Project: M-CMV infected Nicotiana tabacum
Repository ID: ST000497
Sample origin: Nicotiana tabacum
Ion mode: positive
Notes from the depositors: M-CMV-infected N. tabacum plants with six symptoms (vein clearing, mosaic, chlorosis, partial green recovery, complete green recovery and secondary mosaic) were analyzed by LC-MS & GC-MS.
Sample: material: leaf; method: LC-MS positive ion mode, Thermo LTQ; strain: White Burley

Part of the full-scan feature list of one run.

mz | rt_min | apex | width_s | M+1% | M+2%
881.0 | 5.04 | 2.1e4 | 6 | - | -
237.2 | 5.04 | 1.8e4 | 7 | - | -
854.2 | 5.04 | 1.6e4 | 4 | - | -
383.4 | 5.04 | 1.3e4 | 5 | - | -
426.5 | 5.04 | 1.3e4 | 3 | - | -
255.2 | 5.04 | 1.3e4 | 9 | - | -
499.9 | 5.04 | 1.2e4 | 4 | - | -
384.2 | 5.05 | 6.7e4 | 2 | 40 | -
327.4 | 5.05 | 5.6e4 | 4 | - | -
692.5 | 5.05 | 4.4e4 | 2 | - | -
697.7 | 5.05 | 3.7e4 | 3 | - | -
706.3 | 5.05 | 3.7e4 | 2 | - | -
638.2 | 5.05 | 3.5e4 | 4 | 51 | -
711.7 | 5.05 | 3.2e4 | 1 | - | -
730.6 | 5.05 | 3.0e4 | 4 | - | -
996.4 | 5.05 | 3.0e4 | 2 | - | -
671.5 | 5.05 | 3.0e4 | 3 | 47 | -
665.5 | 5.05 | 2.8e4 | 4 | - | -
670.7 | 5.05 | 2.6e4 | 2 | - | -
669.6 | 5.05 | 2.2e4 | 4 | - | -
429.4 | 5.05 | 2.1e4 | 3 | - | -
767.3 | 5.05 | 2.1e4 | 3 | 63 | -
263.4 | 5.05 | 1.8e4 | 3 | - | -
610.4 | 5.05 | 1.8e4 | 7 | - | -
336.4 | 5.05 | 1.8e4 | 4 | - | -
649.5 | 5.05 | 1.7e4 | 3 | - | -
816.6 | 5.05 | 1.6e4 | 3 | 67 | -
523.4 | 5.05 | 1.6e4 | 2 | - | -
609.4 | 5.05 | 1.6e4 | 4 | - | -
408.3 | 5.05 | 1.6e4 | 5 | - | -
593.4 | 5.05 | 1.5e4 | 3 | - | -
424.5 | 5.05 | 1.4e4 | 10 | - | -
905.4 | 5.05 | 1.4e4 | 3 | - | -
710.7 | 5.05 | 1.4e4 | 3 | - | -
759.5 | 5.05 | 1.3e4 | 4 | 43 | -
804.6 | 5.05 | 1.3e4 | 9 | - | -
664.3 | 5.05 | 1.3e4 | 4 | - | -
662.5 | 5.05 | 1.2e4 | 4 | 54 | -
455.5 | 5.05 | 1.2e4 | 7 | - | -
520.2 | 5.05 | 1.2e4 | 12 | - | -
486.3 | 5.05 | 1.2e4 | 6 | - | -
349.3 | 5.05 | 4.8e4 | 3 | - | -
693.5 | 5.05 | 4.3e4 | 4 | - | -
360.2 | 5.05 | 3.8e4 | 3 | - | -
400.2 | 5.05 | 2.7e4 | 2 | - | -
695.4 | 5.05 | 2.0e4 | 6 | - | -
218.1 | 5.05 | 1.8e4 | 19 | - | -
815.6 | 5.05 | 1.6e4 | 14 | - | -
483.3 | 5.05 | 1.5e4 | 5 | - | -
616.3 | 5.05 | 1.4e4 | 7 | - | -
285.3 | 5.06 | 2.3e4 | 7 | - | -
122.2 | 5.06 | 2.2e4 | 4 | - | -
573.5 | 5.06 | 1.4e4 | 11 | - | -
298.4 | 5.07 | 6.6e4 | 1 | - | -
458.2 | 5.07 | 5.6e4 | 1 | - | -
284.5 | 5.07 | 4.9e4 | 2 | - | -
274.5 | 5.07 | 4.3e4 | 3 | - | -
502.3 | 5.07 | 4.0e4 | 3 | - | -
480.5 | 5.07 | 3.7e4 | 4 | 45 | 23
257.2 | 5.07 | 3.4e4 | 3 | - | -
122.9 | 5.07 | 3.1e4 | 10 | - | -
432.3 | 5.07 | 2.7e4 | 3 | - | -
643.5 | 5.07 | 2.6e4 | 3 | - | -
637.6 | 5.07 | 2.3e4 | 2 | - | -
645.5 | 5.07 | 2.2e4 | 3 | - | -
293.3 | 5.07 | 2.1e4 | 10 | - | -
834.7 | 5.07 | 1.8e4 | 5 | - | -
431.3 | 5.07 | 1.6e4 | 6 | - | -
470.5 | 5.07 | 1.6e4 | 3 | - | -
440.6 | 5.07 | 1.3e4 | 4 | - | -
644.2 | 5.07 | 1.3e4 | 3 | - | -
209.1 | 5.07 | 3.3e4 | 2 | - | -
365.4 | 5.07 | 2.8e4 | 6 | - | -
213.1 | 5.07 | 2.8e4 | 3 | - | -
309.3 | 5.07 | 2.7e4 | 5 | - | -
466.2 | 5.07 | 2.4e4 | 2 | - | -
749.4 | 5.07 | 2.2e4 | 4 | - | -
404.3 | 5.07 | 2.0e4 | 5 | - | -
406.4 | 5.07 | 1.9e4 | 3 | - | -
219.2 | 5.07 | 1.7e4 | 15 | - | -
859.6 | 5.07 | 1.5e4 | 4 | - | -
640.2 | 5.07 | 1.4e4 | 3 | - | -
468.6 | 5.07 | 1.2e4 | 3 | - | -
162.1 | 5.07 | 1.2e4 | 8 | - | -
230.2 | 5.08 | 2.4e4 | 3 | - | -
366.2 | 5.08 | 2.1e4 | 5 | - | -
765.7 | 5.08 | 1.8e4 | 4 | - | -
603.5 | 5.08 | 1.4e4 | 2 | - | -
397.2 | 5.08 | 1.2e4 | 5 | - | -
250.2 | 5.09 | 2.5e4 | 3 | - | -
402.3 | 5.09 | 2.0e4 | 4 | - | -
469.4 | 5.09 | 1.6e4 | 3 | - | -
425.3 | 5.09 | 1.6e4 | 5 | - | -
447.5 | 5.09 | 1.4e4 | 11 | - | -
525.6 | 5.09 | 1.2e4 | 3 | - | -
504.2 | 5.09 | 6.5e4 | 3 | 34 | -
278.5 | 5.09 | 4.7e4 | 3 | - | -
381.4 | 5.09 | 3.4e4 | 3 | - | -
643.3 | 5.09 | 2.2e4 | 6 | - | -
243.2 | 5.09 | 1.4e4 | 3 | - | -
